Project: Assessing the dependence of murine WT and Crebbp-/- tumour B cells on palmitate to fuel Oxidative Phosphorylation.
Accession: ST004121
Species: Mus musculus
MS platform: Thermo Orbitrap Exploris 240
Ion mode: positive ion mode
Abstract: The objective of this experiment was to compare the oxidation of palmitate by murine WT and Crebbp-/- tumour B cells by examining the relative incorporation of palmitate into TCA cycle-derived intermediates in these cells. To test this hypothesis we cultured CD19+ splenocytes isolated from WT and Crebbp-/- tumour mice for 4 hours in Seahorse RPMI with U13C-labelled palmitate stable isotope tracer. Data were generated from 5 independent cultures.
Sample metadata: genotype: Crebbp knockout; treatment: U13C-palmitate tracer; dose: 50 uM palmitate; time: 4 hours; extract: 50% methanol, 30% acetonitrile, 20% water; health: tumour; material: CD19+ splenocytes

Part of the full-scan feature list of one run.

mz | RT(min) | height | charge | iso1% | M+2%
261.037 | 9.46 | 6.9e4 | - | - | -
283.019 | 9.46 | 5.2e4 | - | - | -
338.902 | 9.48 | 7.2e4 | - | - | -
648.798 | 9.48 | 6.3e4 | - | - | -
396.861 | 9.48 | 6.0e4 | - | - | -
436.866 | 9.49 | 6.4e4 | - | - | -
97.040 | 9.51 | 5.4e4 | - | - | -
569.964 | 9.53 | 7.3e4 | - | - | -
332.885 | 9.54 | 1.1e5 | - | - | -
373.912 | 9.54 | 1.1e5 | - | - | -
206.102 | 9.54 | 5.6e4 | - | - | -
240.925 | 9.57 | 1.2e5 | - | - | -
567.063 | 9.57 | 7.9e4 | - | - | -
584.089 | 9.59 | 1.1e6 | 1 | 30 | 19
405.010 | 9.59 | 5.1e5 | 1 | 22 | 17
589.045 | 9.59 | 3.1e5 | 1 | 36 | 17
665.040 | 9.59 | 1.6e5 | 1 | 34 | 23
502.987 | 9.59 | 5.5e4 | - | - | -
118.086 | 9.60 | 7.4e5 | - | - | -
687.022 | 9.60 | 6.4e4 | - | - | -
291.130 | 9.62 | 1.3e5 | - | - | -
550.821 | 9.62 | 5.6e4 | - | - | -
293.137 | 9.62 | 5.1e4 | - | - | -
611.026 | 9.62 | 5.1e4 | - | - | -
380.858 | 9.63 | 1.5e5 | - | - | -
478.835 | 9.63 | 1.0e5 | - | - | -
357.934 | 9.63 | 8.9e4 | - | - | -
212.089 | 9.65 | 3.5e5 | - | - | -
332.054 | 9.65 | 1.1e5 | - | - | -
186.016 | 9.65 | 7.8e4 | - | - | -
336.181 | 9.65 | 6.6e4 | - | - | -
212.089 | 9.66 | 3.4e5 | - | - | -
452.844 | 9.66 | 9.2e4 | - | - | -
746.099 | 9.68 | 1.2e5 | 1 | 28 | -
452.013 | 9.68 | 7.7e4 | - | - | -
489.998 | 9.68 | 6.1e4 | - | - | -
364.065 | 9.73 | 5.5e5 | 1 | 14 | -
422.036 | 9.73 | 4.3e5 | 1 | 21 | 15
386.047 | 9.73 | 8.6e4 | - | - | -
212.137 | 9.73 | 7.7e4 | - | - | -
